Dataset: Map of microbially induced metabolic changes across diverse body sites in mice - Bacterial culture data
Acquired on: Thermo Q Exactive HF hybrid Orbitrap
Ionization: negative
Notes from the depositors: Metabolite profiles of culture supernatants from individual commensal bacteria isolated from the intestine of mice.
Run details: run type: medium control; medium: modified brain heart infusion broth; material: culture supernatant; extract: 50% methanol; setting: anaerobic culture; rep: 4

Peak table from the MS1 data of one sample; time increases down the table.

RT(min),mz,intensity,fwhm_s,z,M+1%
7.97,408.080,1.6e4,23,-,-
7.97,370.158,1.2e4,4,-,-
7.98,206.102,4.9e4,5,1,10
7.98,400.218,4.8e4,4,1,18
7.98,319.089,2.3e4,4,-,-
7.98,320.127,1.8e4,4,-,-
7.98,146.082,1.4e4,6,-,-
7.98,123.911,1.2e4,4,-,-
7.99,242.077,7.8e4,5,1,9
7.99,687.417,6.3e4,8,1,40
7.99,626.313,6.1e4,3,-,-
7.99,314.171,5.2e4,3,1,15
7.99,378.176,4.1e4,3,1,16
7.99,544.242,3.7e4,3,1,24
7.99,112.963,2.6e4,4,-,-
7.99,212.114,2.2e4,3,-,-
7.99,129.103,1.8e4,3,-,-
7.99,313.100,1.5e4,3,-,-
8.00,344.181,4.6e4,7,1,14
8.00,314.132,3.7e4,4,-,-
8.00,322.139,1.8e4,7,-,-
8.00,400.168,1.7e4,4,-,-
8.02,113.008,2.5e4,7,-,-
8.02,515.207,1.6e4,4,-,-
8.02,672.234,1.4e4,4,1,29
8.02,349.097,1.2e4,5,-,-
8.03,74.024,1.2e5,4,-,-
8.03,230.113,7.7e4,4,-,-
8.03,358.158,5.4e4,6,1,13
8.03,230.063,3.1e4,4,-,-
8.03,284.160,2.5e4,4,-,-
8.03,254.024,2.3e4,4,-,-
8.03,202.011,2.0e4,4,-,-
8.03,260.093,1.5e4,4,-,-
8.03,72.009,1.5e4,4,-,-
8.03,158.043,1.5e4,5,-,-
8.03,352.147,1.3e4,3,-,-
8.03,298.113,1.2e4,4,-,-
8.03,256.140,1.2e4,4,-,-
8.04,343.197,7.4e4,3,1,16
8.04,559.233,7.2e4,4,1,25
8.04,385.207,6.4e4,6,1,17
8.04,630.296,5.7e4,2,-,-
8.04,430.154,5.5e4,4,-,-
8.04,290.113,4.2e4,3,-,-
8.04,357.212,3.7e4,3,1,19
8.04,523.087,2.8e4,4,-,-
8.04,413.238,2.2e4,9,-,-
8.04,528.152,1.8e4,3,-,-
8.04,229.079,1.7e4,4,-,-
8.04,331.139,1.6e4,3,-,-
8.04,469.019,1.3e4,4,-,-
8.05,426.123,1.2e5,4,1,18
8.05,341.107,9.9e4,4,1,12
8.05,302.170,8.7e4,3,1,14
8.05,223.082,8.2e4,4,1,7
8.05,377.084,8.1e4,4,1,9
8.05,327.116,7.7e4,5,-,-
8.05,397.218,7.2e4,3,-,-
8.05,602.280,6.9e4,10,1,34
8.05,431.138,5.5e4,4,1,19
8.05,271.090,4.5e4,3,-,-
8.05,545.217,4.1e4,3,-,-
8.05,718.372,3.9e4,4,1,31
8.05,315.166,3.7e4,4,1,9
8.05,193.072,3.5e4,4,-,-
8.05,471.073,3.0e4,4,-,-
8.05,156.027,2.7e4,4,-,-
8.05,400.090,2.5e4,4,-,-
8.05,522.291,1.6e4,4,1,27
8.05,401.202,1.5e4,7,-,-
8.05,601.243,1.4e4,2,-,-
8.05,260.126,1.4e4,4,-,-
8.05,393.186,1.3e4,6,-,-
8.05,344.142,1.3e4,4,-,-
8.05,349.100,1.2e4,3,-,-
8.06,341.181,2.4e4,12,-,-
8.06,265.093,2.3e4,4,-,-
8.06,290.087,2.1e4,10,-,-
8.06,476.150,1.5e4,4,-,-
8.06,286.077,1.4e4,24,-,-
8.06,617.273,1.3e4,5,1,38
8.07,292.129,1.1e5,3,-,-
8.07,262.085,8.8e4,2,-,-
8.07,472.239,5.8e4,3,-,-
8.07,278.113,5.5e4,3,-,-
8.07,227.103,4.7e4,4,-,-
8.07,548.245,4.1e4,3,-,-
8.07,218.115,1.7e4,5,-,-
8.07,350.134,1.5e4,4,-,-
8.09,440.249,9.5e4,4,1,20
8.09,250.093,9.2e4,6,1,11
8.09,157.871,3.9e4,4,-,-
8.09,360.176,3.7e4,4,-,-
8.09,439.218,3.4e4,5,1,20
8.09,303.062,2.5e4,3,-,-
8.09,484.275,2.0e4,11,1,24
8.09,427.217,1.9e4,4,-,-
8.09,293.160,1.6e4,4,-,-
8.09,364.147,1.4e4,3,-,-
